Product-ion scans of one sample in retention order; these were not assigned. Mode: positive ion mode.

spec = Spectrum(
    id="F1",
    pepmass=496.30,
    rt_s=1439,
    data=[(86.0969,49),(104.1073,909),(105.1105,50),(184.0731,999),(185.0769,53),(325.2731,281),(478.3277,98),(479.3297,34)]
)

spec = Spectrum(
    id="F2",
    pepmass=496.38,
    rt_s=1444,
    data=[(86.0969,41),(104.1073,979),(105.1105,46),(184.0731,999),(185.0767,43),(325.2731,435),(478.3282,94),(479.3318,37)]
)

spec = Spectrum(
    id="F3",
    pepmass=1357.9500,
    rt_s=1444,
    data=[(191.1099,87),(205.1588,96),(209.1534,113),(223.1684,999),(224.1718,210),(246.1913,124),(263.2001,747),(264.2036,484),(289.2146,126),(305.2097,137),(308.2294,131),(319.2637,133),(368.3502,118),(373.2745,162),(377.8393,124),(551.3739,191),(552.3775,202)]
)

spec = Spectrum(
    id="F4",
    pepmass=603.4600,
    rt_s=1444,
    data=[(341.3044,380),(342.3078,999),(343.3107,205),(603.4586,182)]
)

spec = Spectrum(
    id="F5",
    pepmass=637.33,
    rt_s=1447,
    data=[(133.0858,50),(176.9921,150),(265.0084,64),(283.0182,999),(284.0221,68),(311.2576,262),(312.2606,48),(355.3203,197),(357.0532,91),(483.3286,94),(545.2834,66),(637.3334,420)]
)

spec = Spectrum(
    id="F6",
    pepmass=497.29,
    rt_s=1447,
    data=[(86.0968,46),(104.1073,991),(105.1105,73),(184.0730,999),(185.0766,61),(325.2730,594),(326.2762,151),(478.3277,95),(479.3310,32)]
)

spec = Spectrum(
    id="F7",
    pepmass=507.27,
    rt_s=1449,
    data=[(86.0968,33),(104.1073,638),(184.0730,999),(195.0026,324),(313.2726,111),(490.3272,149),(507.2655,63)]
)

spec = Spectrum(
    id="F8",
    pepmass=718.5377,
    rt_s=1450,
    data=[(57.0706,93),(58.0659,120),(67.0550,50),(69.0705,109),(71.0862,103),(81.0704,137),(83.0859,142),(85.1014,46),(95.0859,232),(97.1015,94),(109.1015,109),(121.1009,47),(123.1169,120),(135.1169,54),(137.1318,45),(149.1324,36),(239.2361,93),(563.5031,999),(564.5053,446),(576.5055,345),(577.5163,274),(578.5212,91)]
)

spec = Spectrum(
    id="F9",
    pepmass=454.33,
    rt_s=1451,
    data=[(95.0861,39),(115.0867,224),(155.0105,102),(282.2782,98),(299.2578,145),(300.2604,42),(313.2731,999),(314.2766,216),(413.2649,40)]
)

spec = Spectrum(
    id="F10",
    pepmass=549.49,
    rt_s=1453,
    data=[(104.1073,381),(176.9921,34),(184.0731,999),(365.3048,97),(396.3084,145),(509.2179,127),(532.3759,79),(549.4884,75)]
)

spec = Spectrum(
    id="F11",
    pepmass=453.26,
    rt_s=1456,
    data=[(155.0099,111),(282.2793,131),(299.2578,287),(313.2732,999),(413.2680,64)]
)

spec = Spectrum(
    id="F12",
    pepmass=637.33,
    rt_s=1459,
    data=[(92.0996,46),(176.9921,182),(195.0026,39),(265.0074,96),(283.0187,999),(284.0210,48),(311.2576,441),(312.2599,111),(355.3192,265),(356.3239,46),(357.0553,47),(483.3288,138),(545.2849,41),(637.3329,497)]
)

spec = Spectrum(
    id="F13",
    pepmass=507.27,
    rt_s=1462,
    data=[(104.1073,669),(184.0733,999),(195.0028,416),(313.2733,156),(314.2766,33),(490.3276,149),(507.2668,97)]
)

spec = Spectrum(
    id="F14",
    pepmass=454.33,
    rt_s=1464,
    data=[(92.0995,56),(115.0869,171),(155.0101,153),(282.2789,172),(299.2564,198),(300.2606,96),(313.2730,999),(314.2755,206),(413.2678,53)]
)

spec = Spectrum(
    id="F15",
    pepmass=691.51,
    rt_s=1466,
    data=[(109.1014,40),(237.2200,36),(311.2571,139),(313.2727,90),(323.9073,34),(341.3035,159),(342.3086,40),(361.9279,44),(549.4874,999),(550.4902,552),(551.4947,104)]
)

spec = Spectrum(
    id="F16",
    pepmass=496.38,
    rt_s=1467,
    data=[(86.0969,44),(104.1073,999),(105.1106,46),(184.0731,956),(185.0764,53),(325.2731,953),(478.3272,109),(479.3307,33)]
)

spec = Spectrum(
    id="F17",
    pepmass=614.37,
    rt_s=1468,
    data=[(95.0857,32),(98.9844,200),(99.0444,30),(109.0286,98),(155.0101,103),(173.0207,204),(261.0367,128),(335.0728,97),(353.3046,74),(354.3374,266),(355.3190,999),(425.3250,405),(443.3374,55),(597.3385,35)]
)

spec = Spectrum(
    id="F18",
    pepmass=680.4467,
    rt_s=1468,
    data=[(298.9831,42),(316.9931,70),(373.0218,73),(477.2268,121),(495.2342,62),(639.2803,999),(640.2849,338)]
)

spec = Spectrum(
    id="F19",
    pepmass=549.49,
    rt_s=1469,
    data=[(86.0967,36),(89.0603,31),(104.1072,329),(176.9919,39),(184.0732,999),(365.3037,63),(396.3066,134),(453.1877,32),(509.2162,109),(532.3773,109),(549.4867,55)]
)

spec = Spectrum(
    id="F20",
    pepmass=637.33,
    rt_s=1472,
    data=[(92.1064,115),(96.0065,34),(133.0857,49),(176.9924,192),(210.9993,35),(265.0082,41),(283.0182,999),(284.0223,48),(311.2577,775),(312.2604,205),(355.3200,242),(357.0565,129),(432.3310,31),(483.3345,41),(637.3318,530)]
)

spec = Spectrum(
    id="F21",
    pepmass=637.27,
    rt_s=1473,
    data=[(89.0601,39),(92.1061,66),(133.0860,37),(176.9921,251),(195.0029,54),(283.0180,999),(284.0211,64),(311.2571,979),(312.2607,154),(355.3198,318),(357.0542,69),(401.3343,42),(483.3263,71),(545.2844,66),(619.3188,57)]
)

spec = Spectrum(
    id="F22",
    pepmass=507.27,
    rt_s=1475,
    data=[(92.0988,31),(104.1073,638),(184.0731,999),(195.0027,470),(313.2726,204),(490.3284,165),(507.2657,125)]
)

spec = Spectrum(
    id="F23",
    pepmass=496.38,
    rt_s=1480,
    data=[(86.0969,36),(104.1072,931),(105.1106,45),(184.0730,864),(185.0769,56),(251.2368,34),(325.2729,999),(478.3292,101),(496.3795,69)]
)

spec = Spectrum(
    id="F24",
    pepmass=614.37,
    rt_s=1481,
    data=[(95.0862,32),(97.1019,31),(98.9846,180),(109.0288,86),(109.1019,34),(155.0099,97),(173.0211,154),(261.0369,110),(335.0728,110),(353.3041,84),(354.3372,271),(355.3193,999),(425.3257,393),(443.3398,60)]
)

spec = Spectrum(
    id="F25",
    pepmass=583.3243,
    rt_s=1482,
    data=[(57.0707,59),(71.0862,52),(83.0859,37),(85.1018,30),(92.0994,213),(95.0857,48),(97.1018,34),(98.9846,53),(104.1074,44),(109.1015,35),(111.1166,45),(155.0102,999),(225.2441,31),(267.2670,47),(316.9250,37),(341.3044,582),(342.3089,161)]
)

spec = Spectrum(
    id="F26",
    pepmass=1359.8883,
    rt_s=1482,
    data=[(125.0746,14),(289.1447,17),(291.2627,16),(369.8930,17),(495.3260,20),(504.0429,17),(691.4393,114),(773.4811,18),(1075.6593,30),(1267.7893,21),(1359.8877,999)]
)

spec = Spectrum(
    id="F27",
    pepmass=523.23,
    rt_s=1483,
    data=[(104.1073,567),(184.0730,999),(185.0768,39),(426.0915,37),(449.1940,106),(467.2085,121),(490.8724,31),(504.4171,33),(523.2330,121)]
)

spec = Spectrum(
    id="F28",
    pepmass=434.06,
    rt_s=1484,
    data=[(72.0814,107),(82.9455,60),(90.9767,60),(92.1073,106),(158.9961,84),(187.0524,106),(205.0385,107),(220.9349,118),(232.9269,84),(248.0814,440),(249.0288,295),(257.2442,69),(258.1013,257),(287.0670,85),(302.0919,999),(324.0085,77),(393.8179,96)]
)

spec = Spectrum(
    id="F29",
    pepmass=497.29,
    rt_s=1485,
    data=[(86.0973,32),(104.1073,759),(105.1107,47),(184.0731,674),(185.0766,50),(325.2729,999),(326.2761,257),(478.3301,45)]
)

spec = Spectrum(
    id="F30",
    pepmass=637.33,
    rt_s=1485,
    data=[(133.0858,69),(154.8575,48),(176.9920,208),(283.0182,786),(284.0240,60),(311.2576,999),(312.2606,206),(355.3184,100),(357.0563,97),(402.8373,53),(483.3297,49),(496.1737,49),(530.1268,59),(637.3287,514)]
)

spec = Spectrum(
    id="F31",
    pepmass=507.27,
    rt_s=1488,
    data=[(104.1073,683),(176.9921,43),(184.0731,999),(195.0028,707),(313.2733,202),(314.2766,36),(490.3300,139),(507.2695,179)]
)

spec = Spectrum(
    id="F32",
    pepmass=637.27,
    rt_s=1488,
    data=[(155.0102,69),(157.8881,51),(176.9920,220),(283.0179,839),(311.2570,999),(312.2610,269),(319.3761,51),(355.3192,123),(357.0549,79),(357.3530,59),(359.1748,51),(454.7967,63),(483.3304,81),(530.1497,53)]
)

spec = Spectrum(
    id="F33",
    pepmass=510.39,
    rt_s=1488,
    data=[(86.0966,38),(104.1073,500),(184.0730,999),(185.0760,57),(492.3444,72)]
)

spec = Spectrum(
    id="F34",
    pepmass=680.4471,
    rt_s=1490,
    data=[(94.8795,44),(140.0222,48),(185.2278,62),(211.7567,48),(296.0664,54),(298.3217,50),(298.9838,56),(316.9940,70),(404.1784,49),(477.2280,69),(495.2367,113),(639.2806,999),(640.2809,433)]
)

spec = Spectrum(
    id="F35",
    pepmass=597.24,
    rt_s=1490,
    data=[(125.1066,58),(155.0102,230),(271.2258,999),(272.2300,112),(334.1757,62),(355.3201,122),(423.4503,63),(461.9183,56),(592.6060,56)]
)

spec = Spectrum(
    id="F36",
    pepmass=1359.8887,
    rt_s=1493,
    data=[(148.5740,26),(691.4404,102),(1359.8875,999)]
)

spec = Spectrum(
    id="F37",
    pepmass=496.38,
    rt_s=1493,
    data=[(104.1073,752),(184.0732,633),(325.2731,999),(478.3301,85),(496.3792,77)]
)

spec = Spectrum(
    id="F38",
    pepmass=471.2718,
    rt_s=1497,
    data=[(80.9482,41),(155.0105,117),(164.0977,32),(299.2574,999),(300.2609,188),(398.6713,32),(413.4579,32),(466.9983,34)]
)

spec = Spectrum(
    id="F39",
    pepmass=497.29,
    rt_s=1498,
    data=[(104.1073,658),(184.0730,632),(325.2731,999),(326.2765,260),(478.3302,35)]
)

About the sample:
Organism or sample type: Theonella swinhoei
Acquired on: Q Exactive
Preparation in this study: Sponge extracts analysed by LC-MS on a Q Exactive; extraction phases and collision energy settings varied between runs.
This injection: material: sponge tissue
Dataset: Theonella swinhoei (white chemotype)
